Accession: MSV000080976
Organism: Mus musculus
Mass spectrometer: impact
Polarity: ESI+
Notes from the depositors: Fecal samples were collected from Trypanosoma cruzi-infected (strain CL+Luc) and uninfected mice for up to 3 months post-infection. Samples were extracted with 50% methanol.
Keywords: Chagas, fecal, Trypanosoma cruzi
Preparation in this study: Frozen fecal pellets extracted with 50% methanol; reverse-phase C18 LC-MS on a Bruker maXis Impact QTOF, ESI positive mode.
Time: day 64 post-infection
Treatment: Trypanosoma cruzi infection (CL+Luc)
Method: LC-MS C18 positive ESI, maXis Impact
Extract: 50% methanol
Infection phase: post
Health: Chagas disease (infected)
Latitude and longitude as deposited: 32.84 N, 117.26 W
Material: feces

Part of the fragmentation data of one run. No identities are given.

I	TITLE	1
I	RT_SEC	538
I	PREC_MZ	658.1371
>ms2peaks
117.096	100
175.136	75
133.091	66
115.081	40
157.127	38
99.085	35
447.290	33
89.066	32
233.177	27
389.256	25
87.050	25
653.408	24
177.118	22
313.200	21
651.429	21
655.435	21
535.350	19
623.394	19
449.267	19
563.380	19
393.207	19
637.411	18

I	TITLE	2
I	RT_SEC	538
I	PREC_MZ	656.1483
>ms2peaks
117.095	100
133.091	84
175.137	70
177.117	41
89.065	31
99.085	30
157.127	27
233.178	27
389.248	27
115.079	26
166.098	26
87.049	23
505.336	21
447.295	20
144.082	20
363.202	18
551.338	17
637.412	17
654.419	17
535.344	16
653.415	16
349.186	15

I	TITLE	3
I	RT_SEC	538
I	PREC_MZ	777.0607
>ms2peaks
117.096	100
175.137	84
233.178	48
389.254	42
99.086	39
723.456	37
157.126	36
505.337	36
115.081	35
186.129	32
491.282	31
665.412	29
103.045	27
549.328	26
607.369	25
161.085	24
157.110	24
447.299	24
108.092	23
291.220	23
375.200	23
433.245	23

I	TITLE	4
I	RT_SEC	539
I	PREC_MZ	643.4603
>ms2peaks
117.096	100
133.091	78
175.138	78
89.066	56
177.116	42
157.126	40
99.086	40
233.178	32
389.248	31
477.309	30
405.247	30
115.081	29
595.364	25
505.335	24
447.296	24
449.270	23
640.420	22
87.050	22
637.415	21
144.081	21
563.372	21
609.387	20

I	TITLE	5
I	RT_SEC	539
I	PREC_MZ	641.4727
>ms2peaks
117.097	100
133.090	87
175.136	60
89.066	45
447.291	36
157.127	33
115.082	33
177.118	33
233.178	30
637.415	28
639.406	27
99.085	27
391.231	27
389.250	26
393.210	24
549.364	24
505.336	24
563.386	23
521.336	23
347.202	22
87.050	22
607.407	22

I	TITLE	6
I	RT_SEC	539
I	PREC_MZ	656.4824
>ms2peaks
117.096	100
175.136	75
447.296	72
133.091	55
87.050	46
389.255	45
597.346	44
115.080	43
563.375	43
505.336	42
177.115	42
233.179	42
99.085	39
157.129	33
621.427	31
433.279	30
166.095	27
491.316	26
331.213	25
455.275	24
481.270	24
221.140	23

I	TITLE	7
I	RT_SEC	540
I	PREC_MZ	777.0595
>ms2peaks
117.096	100
175.137	57
233.179	44
157.126	36
389.256	34
115.080	33
723.455	33
99.085	30
157.108	30
186.129	25
433.246	22
607.371	22
137.111	22
447.299	21
665.413	19
679.454	17
549.324	16
291.220	16
87.049	16
773.526	16
722.807	15
313.201	15

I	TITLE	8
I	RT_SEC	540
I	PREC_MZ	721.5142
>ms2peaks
117.096	100
175.136	44
157.127	38
233.179	35
115.080	35
133.089	33
87.051	31
177.116	28
447.291	27
108.090	23
89.066	22
99.086	21
144.082	20
718.471	19
166.095	19
505.333	19
389.251	18
549.360	17
653.404	16
607.402	16
718.133	15
665.445	15

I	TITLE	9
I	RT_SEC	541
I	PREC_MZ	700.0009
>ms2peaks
447.294	100
117.095	89
505.336	86
389.253	82
563.379	65
175.137	63
621.418	49
186.128	43
698.452	41
679.461	40
698.115	38
313.201	32
157.108	30
331.212	30
564.383	29
99.085	29
233.179	28
506.341	28
157.127	26
448.299	22
622.420	21
87.050	19

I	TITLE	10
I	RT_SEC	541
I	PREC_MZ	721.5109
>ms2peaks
117.095	100
175.137	81
177.117	57
99.086	49
133.091	48
115.081	39
233.180	38
89.065	38
389.257	32
87.049	29
393.211	23
157.127	23
144.079	22
166.095	21
625.381	21
447.286	20
667.426	19
433.278	19
639.399	18
363.204	18
711.450	17
221.143	17

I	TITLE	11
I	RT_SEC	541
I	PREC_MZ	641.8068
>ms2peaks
117.095	100
175.137	66
447.293	65
389.255	64
505.336	58
133.092	46
611.364	44
115.080	43
157.127	42
621.419	38
99.086	37
563.378	34
462.281	32
233.179	31
437.239	29
433.260	28
177.116	28
639.410	26
553.324	24
144.081	24
491.310	24
313.202	23

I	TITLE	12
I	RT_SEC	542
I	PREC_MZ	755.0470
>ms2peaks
117.096	100
175.137	83
233.179	50
389.253	45
157.126	44
447.295	43
752.489	42
752.154	39
447.262	39
505.334	38
563.364	37
752.819	36
117.060	29
737.477	27
679.434	27
505.302	25
99.086	23
115.080	23
291.219	22
313.202	22
186.126	22
108.091	22

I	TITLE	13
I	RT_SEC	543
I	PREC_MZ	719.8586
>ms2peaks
117.096	100
175.138	57
133.091	56
99.085	46
177.117	42
166.094	38
89.065	31
233.178	30
115.080	28
87.050	26
157.127	23
505.337	19
697.430	17
713.433	17
389.243	17
188.109	17
375.237	15
711.453	15
463.288	14
565.362	14
221.143	13
421.243	13

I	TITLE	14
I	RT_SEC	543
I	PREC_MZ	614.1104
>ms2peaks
117.096	100
175.137	82
133.090	73
447.293	55
505.334	50
177.116	48
389.253	46
355.073	45
611.391	44
89.065	42
115.080	39
233.179	35
157.128	34
99.084	33
612.395	31
418.258	31
87.050	31
563.373	29
371.243	25
144.083	24
433.278	23
371.104	22

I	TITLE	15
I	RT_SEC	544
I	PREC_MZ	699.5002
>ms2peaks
117.096	100
447.296	63
505.336	62
175.137	61
389.253	50
563.376	46
621.417	36
133.091	35
99.087	35
233.178	35
115.079	25
157.125	25
679.458	23
448.298	22
506.343	22
186.127	22
89.066	21
177.117	20
313.202	19
331.214	17
87.049	16
564.378	16

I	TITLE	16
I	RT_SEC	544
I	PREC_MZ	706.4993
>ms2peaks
133.091	100
175.137	93
117.096	92
177.117	62
99.086	58
157.127	54
89.065	53
87.049	48
115.080	44
233.178	40
447.282	32
681.441	27
144.082	25
651.433	24
623.398	23
363.201	22
221.143	22
703.453	22
393.212	21
477.303	20
521.326	20
349.185	20

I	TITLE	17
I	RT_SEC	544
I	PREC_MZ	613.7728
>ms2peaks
117.096	100
175.137	79
355.073	75
389.252	59
447.295	53
285.011	51
505.331	46
133.093	44
177.115	42
563.375	42
349.186	41
115.081	39
157.127	34
407.227	33
356.075	33
581.354	33
89.066	32
233.179	30
223.067	29
99.085	28
611.895	27
87.049	26

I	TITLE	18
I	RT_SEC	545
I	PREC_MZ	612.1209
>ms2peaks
117.096	100
355.072	97
447.293	78
175.138	72
389.251	60
505.333	51
349.185	46
133.091	43
233.180	40
407.226	39
157.126	39
285.013	37
177.116	35
581.355	35
313.202	34
563.378	32
157.109	31
87.049	29
89.065	27
523.310	24
609.340	24
356.072	24

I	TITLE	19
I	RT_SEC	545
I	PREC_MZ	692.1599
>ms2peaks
117.096	100
175.138	69
133.091	64
177.118	49
115.081	47
89.065	41
99.086	37
87.050	34
233.181	34
157.128	33
389.250	28
447.292	26
563.370	24
144.083	24
505.335	23
688.781	23
667.421	19
681.441	19
405.244	18
449.275	18
639.397	18
349.184	17

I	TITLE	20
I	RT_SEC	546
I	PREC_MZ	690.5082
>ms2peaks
117.097	100
175.138	70
133.090	58
177.117	55
688.113	43
157.127	41
688.451	40
688.781	38
89.064	35
447.295	33
99.086	31
233.179	30
115.080	30
87.050	26
563.375	23
419.266	23
505.336	21
667.418	20
144.081	20
389.252	19
623.395	19
639.398	19

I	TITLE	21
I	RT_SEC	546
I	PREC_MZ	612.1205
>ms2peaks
117.096	100
447.294	79
389.252	66
505.336	66
175.137	63
133.090	43
563.370	41
331.206	35
610.398	34
115.080	33
355.073	32
523.310	32
99.086	31
581.349	31
349.186	30
610.064	29
407.231	28
157.126	27
465.269	27
233.179	26
87.050	25
371.240	24

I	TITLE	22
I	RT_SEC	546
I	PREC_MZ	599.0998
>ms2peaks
117.095	100
447.296	91
175.137	85
505.337	75
389.252	67
99.086	53
563.381	51
115.081	50
133.090	44
157.127	43
595.366	41
233.180	41
313.201	39
89.065	34
87.049	32
421.244	31
479.285	30
537.324	30
596.376	26
81.038	25
363.202	25
454.284	25

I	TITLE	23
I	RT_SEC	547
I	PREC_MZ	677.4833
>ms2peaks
117.096	100
133.091	70
175.137	53
177.116	49
99.085	37
89.064	36
87.050	31
115.080	29
157.127	29
233.178	25
653.411	24
535.352	22
144.082	21
447.298	20
463.285	19
393.211	19
477.306	19
391.235	18
403.252	17
349.187	17
667.421	17
651.426	17

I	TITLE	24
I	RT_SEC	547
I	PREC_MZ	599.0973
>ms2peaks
117.096	100
447.295	86
389.255	78
175.137	67
505.339	60
595.368	45
563.375	44
313.201	40
233.179	36
537.330	35
331.215	35
133.091	33
479.286	32
363.199	32
87.051	28
421.242	28
305.162	28
89.066	27
425.265	27
115.079	25
177.118	25
506.340	22

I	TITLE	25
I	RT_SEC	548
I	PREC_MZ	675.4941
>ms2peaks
117.096	100
175.138	80
133.090	78
99.086	50
177.116	49
157.127	45
89.064	43
115.080	40
233.179	38
393.210	26
144.081	23
389.249	22
349.188	21
166.095	21
405.247	20
87.049	19
625.379	19
551.341	18
371.239	18
535.344	18
391.233	18
463.288	17

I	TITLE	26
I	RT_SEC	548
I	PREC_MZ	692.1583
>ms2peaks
117.096	100
175.138	74
133.090	60
233.178	41
447.293	34
157.125	33
621.418	33
115.081	33
505.334	32
144.082	32
389.251	32
99.085	31
563.377	29
177.116	28
89.065	24
679.458	22
313.200	21
549.361	20
688.787	20
87.050	20
108.091	19
607.406	18

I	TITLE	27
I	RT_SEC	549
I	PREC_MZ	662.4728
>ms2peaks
117.097	100
133.091	96
175.138	68
115.080	52
99.085	51
233.178	42
89.065	40
87.050	39
177.117	36
157.127	33
505.331	30
507.316	30
653.413	28
349.186	27
623.395	27
593.391	26
637.412	24
447.285	24
435.258	24
419.266	24
389.253	23
463.289	21

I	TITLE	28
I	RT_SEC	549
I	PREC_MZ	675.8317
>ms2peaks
117.097	100
133.091	61
177.117	45
175.138	43
447.292	38
157.128	36
115.080	35
87.050	33
563.377	31
233.180	28
99.086	28
674.110	25
621.419	25
389.248	25
433.271	23
166.095	21
505.333	20
673.770	20
89.064	20
313.202	17
291.218	17
188.111	16

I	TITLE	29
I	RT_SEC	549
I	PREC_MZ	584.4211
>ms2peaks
117.096	100
447.296	95
389.254	95
175.139	80
505.337	59
331.212	44
551.340	43
377.219	43
461.300	42
157.126	39
133.090	39
319.174	39
563.376	38
313.200	36
403.250	35
177.117	33
490.317	31
115.080	31
371.240	30
390.260	30
186.128	29
548.361	29

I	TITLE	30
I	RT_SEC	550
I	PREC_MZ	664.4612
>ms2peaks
117.096	100
175.137	87
133.091	80
177.116	49
99.086	48
115.080	43
89.065	41
389.250	39
447.288	33
418.260	32
87.049	31
637.416	29
621.412	29
233.178	29
157.128	26
609.386	26
361.225	26
521.330	26
505.331	25
491.320	24
563.381	24
477.303	23

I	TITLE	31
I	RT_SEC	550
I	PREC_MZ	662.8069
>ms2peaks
117.096	100
133.091	60
175.138	58
177.118	50
447.292	45
157.127	41
99.086	39
389.254	33
89.066	33
505.336	32
115.080	32
563.375	28
233.178	26
611.363	25
659.433	24
549.354	23
144.082	20
433.276	20
621.414	20
437.235	19
491.320	18
637.421	18

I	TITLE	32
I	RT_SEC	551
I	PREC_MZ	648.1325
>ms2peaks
133.090	100
117.096	98
175.138	80
157.127	76
177.117	67
99.086	58
115.081	48
89.065	45
87.050	42
405.246	41
391.236	37
493.303	36
389.254	36
419.265	35
535.348	34
637.414	34
347.209	34
593.389	33
233.178	33
623.394	32
505.336	32
449.275	31

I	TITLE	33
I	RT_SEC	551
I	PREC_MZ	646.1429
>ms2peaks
117.096	100
133.091	100
175.138	81
99.085	62
89.066	51
157.127	51
233.176	34
177.116	33
419.262	33
115.080	33
535.345	33
389.250	31
87.049	31
435.257	28
623.398	27
405.249	26
579.378	26
505.331	26
447.293	25
609.384	25
637.419	25
463.287	25

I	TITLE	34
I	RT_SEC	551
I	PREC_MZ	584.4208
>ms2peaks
505.333	100
389.256	90
447.296	85
117.097	78
175.138	61
435.260	45
331.212	44
563.377	34
115.080	32
493.304	32
377.217	32
551.348	31
151.089	29
581.044	29
371.243	27
99.085	26
133.089	25
581.381	24
157.108	24
490.314	23
184.893	23
313.200	22

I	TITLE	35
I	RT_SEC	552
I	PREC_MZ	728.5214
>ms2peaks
447.295	100
117.096	77
505.336	76
389.253	73
175.137	62
563.378	58
621.420	48
186.128	41
679.462	40
233.179	36
313.201	28
331.211	24
157.126	22
506.338	21
157.109	21
99.086	21
115.080	20
564.381	20
133.091	20
448.298	20
87.049	18
622.421	17

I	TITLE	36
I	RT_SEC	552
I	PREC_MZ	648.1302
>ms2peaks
117.096	100
175.136	73
133.090	69
447.296	58
563.375	43
233.180	42
157.127	40
115.080	39
505.332	39
389.250	39
177.117	38
99.086	35
393.210	31
331.211	29
87.050	25
89.067	25
405.249	22
448.300	22
433.281	22
593.393	22
108.090	22
637.416	21

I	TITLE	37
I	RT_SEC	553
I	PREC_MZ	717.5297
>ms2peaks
117.096	100
175.138	95
447.296	63
563.382	48
505.336	44
389.255	41
233.179	39
115.081	38
621.420	37
157.126	31
99.086	30
108.092	24
679.460	24
313.202	20
133.091	20
87.050	19
664.441	18
186.129	18
448.299	17
371.244	16
564.381	16
331.212	15

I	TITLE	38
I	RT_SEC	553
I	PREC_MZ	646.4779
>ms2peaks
117.096	100
175.138	59
133.091	52
447.294	49
157.127	44
89.065	42
505.337	41
233.177	35
115.080	35
563.378	34
389.254	34
621.421	33
625.373	31
177.117	27
99.086	27
87.050	26
393.214	26
451.256	22
644.758	20
556.355	19
371.239	19
567.339	18

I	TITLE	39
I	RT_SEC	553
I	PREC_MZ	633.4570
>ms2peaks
117.096	100
175.137	81
133.090	66
177.116	53
631.908	44
115.081	44
233.180	42
505.326	41
389.253	39
89.065	38
579.375	36
477.300	36
157.127	36
623.400	34
99.085	34
447.294	32
391.230	31
87.050	27
361.224	26
563.380	25
621.418	25
419.257	24

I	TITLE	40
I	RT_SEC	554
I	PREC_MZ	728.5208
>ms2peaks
447.295	100
117.096	83
505.336	78
389.253	73
563.376	68
175.137	65
621.420	63
679.462	52
233.179	45
186.128	38
157.126	36
99.085	36
313.200	33
157.109	32
331.211	31
115.081	31
448.299	25
133.090	23
564.382	22
506.340	21
622.423	21
680.462	18

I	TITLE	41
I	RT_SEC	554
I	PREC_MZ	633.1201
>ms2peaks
117.095	100
175.137	74
133.091	72
389.250	66
447.291	63
505.334	50
115.080	47
99.086	46
177.116	40
87.050	39
89.065	37
563.376	37
233.179	33
621.418	32
157.127	32
630.080	28
477.298	27
349.188	26
433.274	25
549.361	25
419.264	23
361.224	22

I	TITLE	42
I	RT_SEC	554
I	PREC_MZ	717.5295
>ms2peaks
117.096	100
175.137	97
505.334	60
447.294	60
233.177	49
115.080	44
389.256	44
713.806	43
157.126	41
563.376	38
679.462	38
99.086	37
621.418	34
133.091	30
714.140	28
108.091	26
313.202	25
664.101	22
331.212	21
157.108	21
291.220	20
448.301	19

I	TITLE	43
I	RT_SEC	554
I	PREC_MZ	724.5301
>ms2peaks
117.096	100
175.137	76
447.294	66
505.335	53
389.253	51
233.178	48
157.127	39
563.377	37
621.420	36
115.080	36
99.086	35
679.462	31
133.090	28
186.128	27
87.050	23
177.118	21
331.212	21
157.109	20
108.091	18
622.422	15
291.220	15
371.241	15

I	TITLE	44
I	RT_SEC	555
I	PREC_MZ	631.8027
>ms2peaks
117.096	100
175.137	92
447.292	77
505.335	72
389.251	65
133.090	59
157.127	41
563.377	38
99.086	38
233.179	38
115.080	35
581.350	32
87.050	30
621.421	30
177.115	28
349.187	28
331.212	28
491.322	26
89.065	26
523.309	23
629.413	23
476.300	22

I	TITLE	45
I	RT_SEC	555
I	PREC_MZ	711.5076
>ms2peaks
117.096	100
133.091	75
175.137	74
177.117	43
99.086	43
87.050	40
115.080	38
89.066	38
157.127	34
233.180	34
667.427	25
521.331	23
144.081	23
708.128	22
449.274	21
393.214	20
108.091	20
166.095	20
695.452	20
447.283	19
653.406	19
609.382	19

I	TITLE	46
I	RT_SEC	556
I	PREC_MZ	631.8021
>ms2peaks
117.096	100
447.292	99
505.332	87
389.254	75
563.376	71
175.137	70
621.417	47
233.178	44
99.085	43
133.091	42
630.082	41
407.227	40
581.347	40
629.408	39
313.200	38
331.212	37
157.127	37
629.749	37
349.185	36
87.049	36
115.080	29
476.301	28

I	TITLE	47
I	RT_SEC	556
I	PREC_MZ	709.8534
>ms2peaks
117.096	100
175.137	73
133.090	70
707.791	66
707.464	64
157.127	46
708.132	44
177.117	38
233.180	38
99.086	34
89.065	34
115.080	33
87.049	27
447.282	22
393.213	20
188.106	20
695.453	19
419.262	18
579.374	18
697.438	18
593.385	17
405.247	17

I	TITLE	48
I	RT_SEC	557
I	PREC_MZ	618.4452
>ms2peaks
117.096	100
175.137	72
447.294	68
389.251	57
563.378	50
505.336	48
233.179	36
133.091	34
89.065	33
87.049	29
595.370	28
157.126	28
371.244	25
363.202	24
115.080	23
537.326	22
479.282	22
313.200	21
99.085	21
305.160	21
331.211	21
177.117	20

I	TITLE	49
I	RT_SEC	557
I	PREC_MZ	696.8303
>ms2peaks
117.095	100
175.137	81
133.091	55
99.087	44
157.127	42
89.065	33
233.179	32
177.116	28
87.049	27
639.393	22
391.230	22
449.274	21
115.080	21
507.315	20
623.398	19
693.781	18
447.289	18
349.185	17
477.303	17
637.415	17
405.248	16
579.378	16

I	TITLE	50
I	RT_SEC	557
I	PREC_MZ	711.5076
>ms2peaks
117.096	100
175.137	73
133.090	65
157.127	47
177.117	41
99.086	39
115.080	34
233.179	32
89.065	30
708.466	28
144.080	23
505.332	23
535.345	22
707.787	22
708.125	21
447.293	19
681.440	19
563.373	18
549.354	16
166.094	15
188.109	15
389.253	14

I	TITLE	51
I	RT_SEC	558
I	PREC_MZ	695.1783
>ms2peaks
117.096	100
175.136	90
133.091	86
177.117	54
99.086	52
115.081	47
233.179	43
447.286	30
693.459	27
144.083	27
157.126	26
419.264	26
405.251	25
89.065	24
563.375	24
349.185	24
449.273	24
435.258	23
166.095	22
609.383	22
693.122	22
637.416	22

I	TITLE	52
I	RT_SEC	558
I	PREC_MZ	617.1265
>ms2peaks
117.096	100
175.136	58
447.295	58
389.253	54
563.378	50
505.336	46
133.090	36
595.367	35
363.202	31
233.176	29
479.285	29
89.065	27
537.325	26
305.159	25
614.736	25
313.201	24
421.244	24
331.212	23
157.126	23
506.341	23
615.407	20
390.256	20

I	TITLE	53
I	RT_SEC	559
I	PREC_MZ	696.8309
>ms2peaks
117.095	100
133.090	83
175.137	75
115.080	58
177.116	49
99.085	48
89.065	42
157.127	41
233.178	37
87.049	34
144.081	26
593.390	24
447.293	23
563.373	22
535.343	21
637.414	20
505.327	20
681.443	20
166.095	19
449.269	18
623.398	18
389.252	18

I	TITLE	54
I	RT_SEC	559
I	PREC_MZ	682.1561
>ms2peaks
117.096	100
175.136	79
133.090	65
233.178	44
157.127	43
89.065	41
177.117	41
99.086	40
651.430	33
115.080	32
653.409	30
87.049	29
593.387	27
679.445	27
405.247	26
679.117	25
391.233	24
505.326	24
363.200	23
623.401	23
521.330	23
637.415	22

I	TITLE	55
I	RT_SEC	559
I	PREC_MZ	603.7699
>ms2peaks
447.294	100
117.096	87
389.252	75
505.336	72
175.137	71
563.381	48
133.091	44
99.087	34
331.212	34
233.178	32
313.203	31
551.342	31
493.301	31
319.178	27
115.080	26
432.272	26
490.317	25
435.260	23
157.126	22
377.216	22
87.051	21
461.293	21

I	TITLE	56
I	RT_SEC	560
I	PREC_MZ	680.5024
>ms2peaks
117.096	100
133.091	71
175.137	55
157.126	52
115.080	42
177.116	42
233.178	36
87.051	29
637.415	27
89.066	26
99.086	25
463.289	23
447.284	22
389.245	22
377.217	21
667.427	20
405.247	20
347.205	19
419.263	19
505.332	18
623.394	18
678.779	18

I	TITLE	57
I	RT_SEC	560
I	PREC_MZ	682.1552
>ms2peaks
133.091	100
117.096	99
175.137	91
89.065	52
99.085	48
177.115	48
157.127	46
679.457	45
233.178	44
115.080	43
447.291	40
87.049	39
505.330	36
637.417	33
419.264	32
405.246	31
491.313	30
389.252	30
391.234	30
639.393	30
477.305	28
563.365	27

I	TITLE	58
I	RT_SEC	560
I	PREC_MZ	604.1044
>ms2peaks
117.095	100
447.295	97
389.254	84
505.336	81
175.137	58
563.379	54
133.090	54
99.086	41
435.258	38
319.178	37
551.339	37
313.200	34
377.217	34
151.090	34
186.129	33
448.298	28
493.301	27
461.294	23
371.241	23
115.079	22
433.277	22
564.377	22

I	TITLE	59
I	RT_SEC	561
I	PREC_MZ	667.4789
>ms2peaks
117.096	100
175.137	94
133.091	74
87.050	55
157.126	54
233.179	53
177.117	48
89.066	44
115.080	43
419.263	40
651.427	39
405.246	35
637.414	33
664.438	33
664.772	30
435.256	30
623.400	29
535.344	29
664.100	29
507.311	28
463.292	28
653.416	28

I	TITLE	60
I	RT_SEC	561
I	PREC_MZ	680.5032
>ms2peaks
117.096	100
175.137	73
133.091	64
233.179	45
157.126	40
99.086	38
505.332	38
447.293	37
89.065	33
87.050	33
389.253	31
115.080	30
678.779	29
144.081	28
678.108	27
563.372	27
621.415	26
177.117	26
637.413	25
437.236	25
393.212	25
549.351	24
